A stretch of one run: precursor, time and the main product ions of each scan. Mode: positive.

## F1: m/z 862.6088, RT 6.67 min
	859.0823,100
	859.5848,91
	215.1474,89
	117.0872,86
	858.5820,61
	302.2087,60
	273.1863,59
	233.1747,57
	244.1673,56
	115.0729,54
	99.0766,47
	185.1141,46
	331.2278,45
	243.1602,43
	175.1315,40
	737.4985,34
	563.3798,30
	621.4211,30
	272.1766,30
	186.1199,29
	214.1371,28
	360.2564,27
	679.4559,26
	389.2676,25
	858.6588,25
	505.3434,24
	447.2902,23
	860.9432,23
	418.2883,23
	561.3573,23
	330.2211,23
	293.2044,22
	387.2393,22
	206.1355,21
	445.2748,21
	157.1106,21

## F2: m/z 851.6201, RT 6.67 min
	175.1310,100
	117.0867,87
	233.1731,74
	291.2151,67
	262.1943,56
	157.1172,48
	99.0764,40
	204.1528,33
	407.2948,32
	108.0821,32
	195.1456,32
	159.1377,30
	87.0379,28
	166.1234,28
	224.1674,26
	101.0891,23
	137.1020,20
	115.0734,19
	541.3943,19
	349.2591,19
	483.3592,14
	416.7969,13
	484.3523,13
	216.1694,13
	83.0790,12
	293.2341,12
	649.4146,12
	657.4760,11
	849.5503,11
	367.2697,11
	523.3856,11
	234.1837,11
	252.1960,11
	316.1989,11
	715.5325,10
	848.6505,10

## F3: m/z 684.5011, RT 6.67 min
	117.0873,100
	175.1282,77
	337.1080,34
	87.0387,32
	195.1485,31
	365.1364,31
	366.1402,30
	338.1065,29
	233.1724,28
	137.1033,27
	681.5554,25
	99.0765,23
	108.0804,21
	159.1368,21
	291.2210,21
	411.3685,20
	269.1365,19
	118.0941,18
	367.1416,18
	227.1286,14
	483.3626,14
	84.0805,13
	682.5080,13
	403.2441,12
	135.0973,12
	231.1992,12
	680.5497,12
	365.3238,12
	150.0480,11
	465.3407,11
	92.0144,11
	224.1665,11
	262.1888,11
	425.3023,11
	468.3389,11
	681.4722,11

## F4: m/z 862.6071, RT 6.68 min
	858.5754,100
	859.0826,83
	273.1861,69
	302.2074,61
	244.1671,54
	186.1226,54
	215.1420,50
	117.0873,50
	175.1317,47
	859.5752,46
	214.1346,41
	679.4667,34
	99.0765,32
	389.2608,32
	233.1711,31
	447.3031,28
	563.3761,26
	101.0897,25
	157.1193,25
	505.3309,24
	860.0808,23
	291.2190,23
	621.4174,22
	115.0708,21
	853.5887,20
	206.1390,18
	331.2310,17
	235.1592,17
	360.7527,17
	737.5094,16
	157.1021,16
	272.1767,16
	360.2461,15
	331.2055,15
	795.5475,15
	331.7264,14

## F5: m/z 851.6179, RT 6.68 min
	233.1745,100
	117.0871,84
	175.1314,79
	115.0713,66
	137.1030,49
	291.2160,47
	262.1974,45
	166.1266,43
	157.1189,38
	204.1521,34
	320.2378,24
	349.2619,24
	224.1726,22
	407.2976,21
	176.1310,18
	101.0913,15
	253.1868,14
	195.1495,14
	108.0805,14
	331.2289,14
	367.2690,13
	475.2951,13
	99.0760,11
	289.1998,11
	291.7224,10
	657.4805,10
	465.3318,10
	425.3034,10
	229.1425,9
	87.0384,9
	288.1959,9
	231.1631,8
	287.1833,8
	532.3959,8
	358.7732,8
	200.1200,8

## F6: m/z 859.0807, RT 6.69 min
	859.0761,100
	273.1863,57
	117.0874,56
	175.1297,55
	186.1234,50
	244.1647,38
	621.4157,33
	505.3366,30
	101.0903,29
	115.0756,28
	215.1449,27
	447.2901,25
	81.0251,25
	87.0386,24
	795.5336,24
	331.2238,24
	679.4678,24
	737.5143,21
	157.1194,20
	233.1733,19
	445.2751,19
	448.2951,19
	302.2066,19
	389.2712,19
	99.0762,17
	264.1808,17
	735.4819,17
	853.5850,15
	856.6125,15
	563.3671,15
	564.3813,15
	301.2000,15
	185.1166,14
	214.1341,14
	235.1573,14
	331.7274,14

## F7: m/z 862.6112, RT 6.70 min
	859.0781,100
	244.1647,70
	273.1841,63
	858.5785,60
	215.1445,58
	302.2085,53
	117.0864,52
	175.1308,51
	101.0911,46
	233.1738,45
	186.1233,44
	621.4183,44
	157.1175,40
	447.2927,40
	505.3374,39
	859.5848,38
	563.3760,36
	331.2219,33
	737.5032,31
	389.2579,31
	99.0758,30
	185.1160,27
	795.5403,27
	679.4620,25
	853.5681,23
	860.0830,22
	360.2495,21
	293.2026,17
	331.7314,17
	214.1368,17
	418.2939,16
	243.1560,16
	291.2161,15
	115.0719,15
	235.1574,14
	313.1992,14

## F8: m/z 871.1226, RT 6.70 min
	871.1193,100
	563.3738,42
	737.5059,37
	447.2914,32
	117.0866,27
	233.1742,25
	679.4595,23
	302.2141,22
	622.4247,21
	505.3287,19
	99.0807,18
	115.0715,18
	621.4379,17
	853.5894,17
	244.1695,16
	736.4870,14
	186.1230,13
	157.1184,13
	331.2399,13
	389.2689,12
	331.2075,11
	677.4402,11
	863.6228,11
	504.3284,10
	389.2457,10
	174.1259,9
	215.1510,9
	255.1559,9
	358.1306,9
	243.1567,9
	273.1830,9

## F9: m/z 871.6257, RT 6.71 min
	871.6313,100
	447.2949,50
	563.3870,40
	273.1865,33
	795.5447,31
	175.1322,30
	186.1206,30
	215.1469,29
	869.1561,29
	621.4295,26
	233.1749,26
	853.5779,25
	244.1622,23
	389.2506,23
	796.5535,22
	870.1246,22
	157.1190,21
	505.3251,21
	679.4644,21
	418.2902,20
	117.0863,16
	737.5051,16
	137.1026,16
	302.2138,15
	868.6374,15
	680.4642,14
	360.2567,14
	331.2136,13
	156.0938,13
	506.3360,11
	465.3292,11
	320.2587,10
	795.0441,10
	514.3412,10
	793.5345,10
	867.6544,10

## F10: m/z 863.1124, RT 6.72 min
	244.1651,100
	273.1877,75
	215.1430,75
	186.1221,70
	302.2084,68
	117.0871,61
	175.1321,51
	737.5035,49
	859.5807,46
	99.0762,44
	621.4192,43
	795.5436,43
	859.0781,41
	563.3760,41
	679.4651,39
	233.1732,37
	331.2256,36
	389.2579,36
	447.2939,35
	505.3318,34
	360.2526,28
	157.1173,27
	302.7077,26
	860.0872,25
	206.1355,24
	115.0709,24
	101.0897,23
	853.5894,23
	858.5806,22
	157.1040,21
	738.5051,18
	185.1145,18
	677.4410,17
	81.0254,17
	235.1620,16
	159.1367,16

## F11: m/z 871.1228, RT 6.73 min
	871.1229,100
	737.4965,31
	679.4636,30
	233.1741,25
	273.1885,23
	447.2897,21
	302.2077,18
	795.5386,17
	505.3440,16
	117.0843,15
	796.5385,15
	738.5132,14
	417.8032,14
	563.3730,13
	621.4203,13
	622.4279,13
	868.2333,13
	175.1302,12
	166.1253,12
	853.5858,11
	313.1964,10
	99.0777,10
	361.2480,10
	793.5388,10
	176.1378,9
	244.1656,9
	694.6982,9
	561.3784,9
	603.3961,9
	112.1193,9
	264.1949,9

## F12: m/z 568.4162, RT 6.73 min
	411.3624,100
	108.0809,59
	117.0858,39
	137.1024,34
	412.3687,31
	175.1322,23
	485.3837,22
	87.0393,19
	166.1274,16
	309.3308,11
	565.4467,10
	233.1712,10
	310.3088,10
	282.2806,7
	133.0812,7
	115.0720,6
	158.1229,6
	176.1356,6
	486.3755,6
	565.5577,6
	541.3909,5
	299.3058,5
	380.2409,5
	215.1606,5
	291.2185,5
	185.0484,5
	99.0721,5
	146.1086,5
	212.0646,4
	223.0954,4
	379.3591,4
	89.0549,4
	121.1033,4
	269.0084,4
	205.1156,4
	262.2538,4

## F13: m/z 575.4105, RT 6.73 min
	412.3700,100
	117.0866,65
	157.0993,55
	411.3620,55
	108.0804,46
	413.3708,44
	137.1047,40
	175.1310,38
	81.0251,25
	196.1424,25
	233.1719,24
	337.1109,24
	575.4087,24
	447.2920,23
	505.3323,22
	206.1374,20
	573.4227,20
	224.1711,16
	234.1725,16
	99.0754,13
	215.1431,13
	573.3315,13
	389.2697,13
	562.3674,13
	291.2382,12
	185.1149,12
	244.1625,12
	373.1613,12
	561.3734,12
	261.1434,12
	313.6604,12
	195.1454,11
	204.0167,11
	257.1752,11
	389.2410,11
	506.3372,11

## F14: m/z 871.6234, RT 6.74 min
	871.6222,100
	621.4250,20
	117.0876,19
	563.3745,18
	447.2931,17
	737.5003,17
	244.1675,14
	679.4735,13
	175.1327,13
	389.2559,13
	215.1435,11
	505.3309,11
	291.2140,10
	622.4189,10
	795.5367,10
	869.6434,10
	870.1106,10
	853.5845,9
	186.1241,8
	868.6470,8
	273.1897,8
	269.2482,7
	99.0776,7
	738.5006,7
	869.1439,7
	157.1191,7
	388.2381,7
	273.1674,7
	360.2536,7
	680.4739,7
	796.5439,7
	101.0894,6
	157.1001,6
	302.7213,6
	869.5919,6
	176.1373,5

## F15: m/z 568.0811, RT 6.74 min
	411.3636,100
	117.0866,65
	175.1324,41
	108.0811,39
	485.3822,26
	115.0709,25
	233.1729,22
	412.3627,16
	87.0384,16
	99.0757,13
	137.1067,13
	565.5698,11
	204.1541,9
	291.2152,8
	282.2809,8
	565.6028,7
	541.4026,7
	195.1492,7
	231.1635,7
	159.1322,6
	566.3569,6
	407.2990,5
	486.3720,5
	262.2575,5
	143.0840,5
	173.1143,5
	157.1232,5
	166.1253,5
	349.2093,4
	235.1851,4
	101.0929,4
	167.1292,4
	163.0701,4
	179.1284,4
	309.3186,4
	349.2641,4

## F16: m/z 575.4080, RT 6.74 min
	412.3683,100
	117.0878,50
	175.1304,49
	137.1026,47
	215.1467,46
	108.0823,42
	195.8013,35
	99.0767,32
	411.3601,32
	166.1247,29
	563.3760,27
	233.1805,26
	413.3736,25
	261.1479,20
	291.2173,19
	186.1225,18
	157.0994,17
	157.1161,17
	573.4955,14
	365.1371,13
	448.3004,13
	575.4080,12
	87.0394,12
	224.1669,12
	573.4355,12
	338.1163,12
	176.7898,11
	337.1095,11
	349.2617,11
	177.1183,10
	234.2176,10
	308.1726,10
	337.0643,10
	204.1517,10
	389.2574,10
	433.3062,10

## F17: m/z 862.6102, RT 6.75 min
	273.1874,100
	244.1655,87
	215.1434,81
	302.2081,62
	186.1235,60
	117.0872,57
	859.0792,48
	175.1294,41
	447.2947,39
	360.2508,39
	563.3772,39
	621.4190,38
	331.2269,38
	737.5038,32
	233.1742,31
	859.5853,30
	679.4511,30
	389.2561,27
	858.5802,26
	505.3394,25
	157.1197,25
	99.0760,25
	101.0918,25
	795.5417,21
	853.5848,19
	564.3958,18
	680.4576,17
	235.1609,17
	331.7343,16
	157.0990,16
	206.1390,16
	360.7515,15
	302.7107,15
	418.2907,15
	796.5415,14
	313.1992,14

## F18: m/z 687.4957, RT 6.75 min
	175.1307,100
	117.0869,81
	108.0819,68
	137.1035,49
	233.1743,37
	99.0752,35
	166.1246,32
	115.0702,31
	173.1506,26
	685.4345,23
	214.1548,21
	195.1453,19
	115.1073,17
	234.1705,17
	291.2140,16
	87.0398,14
	215.1477,14
	349.2629,13
	224.1676,12
	159.1415,12
	204.1526,11
	157.1226,10
	185.1192,10
	371.2483,10
	685.4890,9
	118.0924,8
	679.4498,8
	429.2670,8
	483.3405,8
	101.0855,7
	389.7736,7
	563.3706,7
	81.0249,7
	272.6971,6
	235.1602,6
	599.4283,6

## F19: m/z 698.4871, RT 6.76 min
	698.4861,100
	247.8287,19
	696.0139,16
	117.0877,14
	467.3054,14
	228.8159,12
	186.1206,11
	302.2059,11
	273.1915,11
	215.1462,11
	496.3185,10
	438.2939,10
	497.3327,9
	363.9165,9
	389.2525,8
	438.7959,8
	115.1065,8
	337.1029,8
	233.1683,7
	458.3210,7
	621.4141,7
	173.1500,6
	447.3158,6
	380.2539,6
	525.8574,6
	583.8943,6
	613.4112,6
	466.3004,6
	325.2179,6
	286.8600,6
	306.2136,6
	405.8068,6
	243.1733,5
	295.1523,5
	524.3366,5
	313.2025,5

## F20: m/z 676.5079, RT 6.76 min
	365.1364,100
	337.1060,41
	175.1307,14
	366.1358,12
	117.0889,8
	338.1077,8
	233.1700,4
	173.1553,4
	366.1865,3

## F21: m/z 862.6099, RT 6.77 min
	273.1876,100
	244.1654,96
	186.1220,88
	175.1314,61
	215.1432,60
	302.2075,52
	621.4169,52
	117.0875,51
	331.2288,48
	99.0755,44
	505.3374,43
	563.3773,42
	447.2957,40
	101.0908,38
	233.1730,37
	737.4990,36
	859.0732,33
	360.2506,32
	157.1169,31
	795.5417,28
	679.4584,27
	859.5820,27
	858.5751,26
	206.1376,25
	389.2560,24
	738.5118,23
	853.5772,23
	680.4657,21
	331.7281,21
	302.7080,18
	235.1618,18
	564.3817,17
	115.0731,17
	291.2167,16
	448.3070,15
	561.3586,15

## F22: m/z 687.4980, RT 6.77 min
	117.0879,100
	108.0822,72
	175.1301,67
	166.1242,46
	137.1039,45
	115.0714,38
	173.1524,28
	233.1737,27
	87.0402,22
	195.1476,21
	81.0269,19
	367.2657,16
	185.1339,16
	157.1198,16
	214.1574,15
	685.4505,14
	115.1085,13
	99.0742,13
	215.1535,12
	291.2155,12
	118.0894,12
	204.1526,11
	206.1370,11
	101.0922,10
	262.1971,10
	425.3136,9
	685.4950,8
	79.0587,8
	173.1155,8
	253.8454,8
	254.1763,8
	195.8028,6
	176.1328,6
	407.3041,6
	243.1710,6
	81.0645,6

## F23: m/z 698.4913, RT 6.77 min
	698.4877,100
	467.3096,14
	175.1306,11
	438.2920,10
	313.2046,10
	409.2714,9
	247.8283,8
	447.2959,7
	583.9020,6
	117.0873,6
	389.2525,6
	495.3192,6
	696.5181,6
	305.8711,5
	380.2572,5
	267.1786,5
	351.2245,5
	505.3461,5
	525.3511,5
	563.3843,5
	429.2826,5
	525.8527,5
	193.1574,5
	497.8335,5
	331.2086,4
	380.7496,4
	554.3796,4
	173.1564,4
	283.2573,4
	467.8139,4
	342.2180,4
	273.1871,4
	444.2520,4
	439.2936,4
	381.2475,3
	496.3316,3

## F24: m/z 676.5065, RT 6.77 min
	365.1346,100
	337.1034,58
	117.0871,22
	366.1390,15
	175.1340,12
	173.1503,12
	233.1717,10
	115.1083,8
	338.1080,6
	115.0749,4

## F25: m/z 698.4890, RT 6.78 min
	698.4850,100
	186.1230,10
	117.0869,10
	696.0062,10
	157.1218,8
	438.3004,7
	563.3789,7
	99.0743,7
	496.3347,7
	157.1031,7
	175.1310,7
	247.8303,6
	273.1904,6
	438.7947,6
	248.1659,6
	380.2432,6
	467.3136,5
	525.3433,5
	283.2633,5
	545.3590,4
	193.1568,4
	255.1567,4
	235.1591,4
	115.0699,4
	696.4838,4
	101.0913,4
	468.3159,4
	305.8711,4
	525.8450,4
	696.5121,4
	389.2551,4
	621.3991,3
	505.3412,3
	554.3713,3
	400.7651,3
	641.4319,3

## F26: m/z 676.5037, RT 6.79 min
	365.1359,100
	337.1064,36
	366.1380,15
	117.0878,12
	175.1295,10
	115.1092,10
	338.1117,8
	173.1524,7
	233.1707,6
	108.0825,5

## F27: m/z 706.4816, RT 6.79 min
	706.4857,100
	365.1364,93
	186.1242,13
	283.2653,12
	366.1383,10
	227.2053,9
	175.1326,7
	115.1068,6
	704.4815,6
	99.0762,6
	115.0706,6
	703.5452,6
	467.3102,5
	704.9588,5
	117.0889,5
	166.1284,5
	563.3752,5
	704.8371,5
	331.2251,4
	447.3014,4
	291.1738,4
	679.4725,4
	367.1438,4
	284.2620,4
	337.2811,4
	530.8263,4
	267.1790,4
	467.8068,4
	233.1726,3
	366.1848,3
	173.1098,3
	461.3091,3
	663.4172,3
	204.0990,3
	623.4373,3
	671.5695,3

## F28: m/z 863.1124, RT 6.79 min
	244.1644,100
	737.5021,89
	186.1229,84
	215.1458,81
	273.1844,70
	302.2089,68
	621.4227,64
	175.1287,56
	505.3366,54
	447.2932,53
	679.4606,52
	233.1745,51
	117.0889,50
	206.1382,43
	389.2509,40
	795.5434,39
	81.0264,35
	680.4630,32
	796.5461,32
	157.1014,31
	561.3680,31
	853.5884,30
	157.1184,28
	859.0815,26
	429.2881,26
	235.1583,24
	506.3443,24
	87.0405,23
	331.2253,22
	859.5781,21
	563.3926,21
	293.2065,21
	418.2932,21
	177.1221,21
	360.7482,20
	159.1333,18

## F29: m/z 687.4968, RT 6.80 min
	117.0873,100
	175.1323,75
	233.1747,60
	108.0813,60
	115.0725,36
	137.1036,35
	166.1269,31
	173.1517,29
	99.0759,26
	115.1077,21
	214.1550,20
	157.1205,20
	291.2152,17
	243.1746,16
	349.2556,16
	195.1440,13
	483.3521,13
	685.4333,12
	118.0909,11
	186.1185,10
	87.0390,10
	215.1567,10
	262.1959,10
	425.3187,10
	101.0911,9
	251.1869,9
	541.3928,9
	447.2887,9
	204.1509,9
	159.1324,8
	272.1976,8
	224.1664,8
	133.0822,8
	301.2122,7
	176.1352,7
	244.1640,7

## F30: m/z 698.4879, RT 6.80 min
	698.4893,100
	409.2672,13
	186.1220,12
	438.2953,11
	247.8272,8
	447.2969,8
	554.3641,8
	215.1430,7
	267.1738,7
	115.1092,7
	389.2408,6
	467.7997,6
	696.5092,6
	525.3463,6
	583.3940,6
	380.2446,6
	553.3725,6
	325.2199,5
	195.1493,5
	696.0059,5
	496.3396,5
	235.1627,5
	101.0891,5
	175.1318,4
	244.1683,4
	505.3331,4
	445.2815,4
	525.8428,4
	574.4084,4
	467.3116,4
	696.7906,4
	342.2227,4
	468.3055,4
	524.3323,4
	679.4719,4
	439.2943,4

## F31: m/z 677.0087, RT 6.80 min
	365.1378,100
	337.1040,42
	115.1061,21
	366.1382,19
	175.1334,9
	233.1700,8
	338.1086,8
	117.0864,6
	173.1497,5
	291.2148,4
	675.5026,4
	675.3585,3

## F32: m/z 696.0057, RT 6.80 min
	467.3036,100
	409.2654,90
	554.8768,72
	157.1190,70
	692.4732,65
	389.2480,62
	117.0868,58
	175.1307,58
	438.2888,58
	496.3401,57
	273.1886,56
	248.1670,54
	447.2931,54
	583.3907,54
	101.0917,52
	603.4084,52
	437.7751,50
	302.7027,49
	108.0834,49
	186.1252,46
	235.1770,46
	563.3755,46
	247.8302,46
	696.0082,43
	99.0740,41
	177.1194,41
	525.3591,41
	554.3670,41
	619.3984,40
	621.4167,38
	505.3390,37
	244.1659,35
	641.4326,35
	137.0985,35
	369.2229,35
	115.1102,33

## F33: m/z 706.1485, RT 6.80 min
	365.1361,100
	706.1487,86
	117.0879,15
	366.1393,13
	283.2657,12
	175.1313,12
	233.1756,11
	703.5055,11
	108.0814,10
	166.1243,8
	227.1964,7
	380.7734,6
	99.0773,6
	679.4557,6
	215.1428,6
	444.2662,5
	173.1551,5
	284.2692,5
	496.3300,5
	357.2070,5
	702.5139,5
	621.4093,5
	343.2558,5
	247.8229,4
	390.2574,4
	159.1348,4
	474.2892,4
	704.4455,4
	311.2982,4
	137.0995,4
	332.2314,4
	438.2851,4
	541.4077,4
	564.3830,4
	583.9217,4
	703.2524,4

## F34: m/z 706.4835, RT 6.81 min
	365.1360,100
	706.4816,88
	283.2651,21
	117.0876,20
	366.1362,15
	175.1304,10
	215.1460,9
	115.0701,9
	438.2897,9
	703.5107,8
	284.2709,7
	166.1258,7
	267.1753,6
	325.2175,6
	157.1195,6
	99.0764,6
	409.2701,6
	704.5145,6
	173.1532,5
	704.4501,5
	447.3079,5
	99.0638,5
	248.1615,5
	264.1809,5
	290.1547,5
	349.2558,5
	247.8305,5
	244.1622,4
	108.0827,4
	331.2178,4
	704.8433,4
	496.8343,4
	101.0894,4
	267.1100,4
	679.4606,4
	137.1030,4

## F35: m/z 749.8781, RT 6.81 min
	117.0877,100
	175.1319,85
	186.1243,79
	195.1461,76
	108.0827,75
	227.2025,60
	137.1048,52
	166.1277,49
	206.1399,44
	233.1715,43
	273.1891,41
	99.0779,40
	291.2151,36
	309.2821,36
	264.1799,34
	115.0713,31
	87.0385,28
	215.1486,28
	505.3428,28
	447.2891,27
	157.1003,27
	157.1193,26
	484.3633,26
	337.9193,22
	81.0248,22
	563.3732,21
	737.5106,21
	427.2914,21
	214.1305,20
	543.3770,20
	443.3439,20
	224.1671,17
	395.2754,17
	474.3651,17
	590.1571,17
	746.5933,17

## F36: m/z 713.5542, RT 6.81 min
	713.5532,100
	233.1744,18
	710.8000,13
	710.6072,11
	186.1240,10
	117.0862,9
	175.1367,9
	711.5733,9
	214.1550,9
	115.0730,8
	505.3361,8
	679.4492,7
	711.4373,7
	157.1190,6
	710.1342,6
	195.1501,6
	389.2445,6
	418.2895,6
	563.3757,6
	621.4106,6
	223.1321,5
	337.2391,5
	339.1438,5
	367.1584,5
	710.5556,5
	137.1076,5
	680.4522,5
	173.1514,5
	249.1981,5
	323.2654,5
	171.9801,5
	195.8024,5
	509.4435,5
	638.3813,5
	102.0919,5
	193.0170,5

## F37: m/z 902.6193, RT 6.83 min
	902.6197,100
	900.1389,26
	157.1213,14
	899.1389,11
	217.1050,9
	302.2145,9
	900.6671,9
	115.0722,7
	901.0963,7
	764.5258,7
	117.0881,6
	133.0833,6
	899.7026,5
	503.3148,5
	621.4562,5
	291.7241,5
	898.6736,5
	899.9542,5
	99.0775,4
	873.6092,4
	711.4656,4
	234.9382,4
	290.7257,4
	367.1023,4
	898.5406,4
	313.7312,4
	795.5377,4
	224.1677,4
	251.1534,4
	385.2201,4
	310.3168,4
	476.3341,4
	125.0971,4
	332.2314,4
	899.6393,4
	221.0986,4

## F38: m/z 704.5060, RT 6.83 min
	365.1372,100
	175.1317,16
	366.1398,14
	283.2614,13
	117.0876,12
	233.1746,10
	291.2172,10
	87.0393,10
	701.4933,9
	702.5027,9
	701.5466,8
	328.1933,7
	273.1793,7
	284.2657,7
	699.1612,7
	227.1965,6
	700.6412,6
	554.8705,6
	186.1243,6
	101.0937,5
	99.0761,5
	325.2207,5
	576.1891,5
	195.1417,5
	214.1171,5
	531.3024,5
	622.4403,5
	385.2275,5
	165.0190,5
	302.2028,5
	590.3738,5
	679.4769,5
	155.0761,4
	205.1517,4
	248.1671,4
	380.7308,4

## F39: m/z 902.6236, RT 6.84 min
	902.6223,100
	900.6307,18
	900.1410,8
	899.7179,5
	898.6469,4
	327.7497,4
	899.9925,4
	375.9350,4
	227.2017,3
	899.1567,3
	235.1597,3
	159.1344,3
	195.8041,3
	391.0513,3
	591.4694,3
	900.5698,3
	105.0625,3
	534.8658,3
	117.0894,3
	155.1023,3
	331.2099,3
	338.7135,3
	503.3207,3
	758.6041,3
	901.1122,3
	175.1316,3
	363.0266,3
	851.6196,3
	261.1225,2
	853.5828,2
	310.6968,2
	320.2366,2
	380.2204,2
	387.2889,2
	445.2777,2
	681.4569,2

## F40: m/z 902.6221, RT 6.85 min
	902.6202,100
	900.6478,18
	900.1396,12
	899.6490,8
	899.1427,4
	368.8220,4
	175.1394,3
	302.7087,3
	898.6459,2
	166.1228,2
	115.0726,2
	389.2412,2
	737.5093,2
	157.0922,2
	215.1653,2
	264.1797,2
	853.5895,2
	177.1147,2
	505.3229,2
	225.0663,2
	360.2444,2
	418.8027,2
	447.2984,2
	619.3975,2
	137.1022,2
	429.2757,2
	455.8116,2
	809.3168,2
	847.9007,2
	206.1409,1
	395.3800,1
	900.3344,1
	243.1585,1
	289.0370,1
	681.4629,1
	515.3238,1

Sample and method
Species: Homo sapiens
Instrument: maXis
Clinical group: healthy
Material: skin
Project: DrugMetabolism
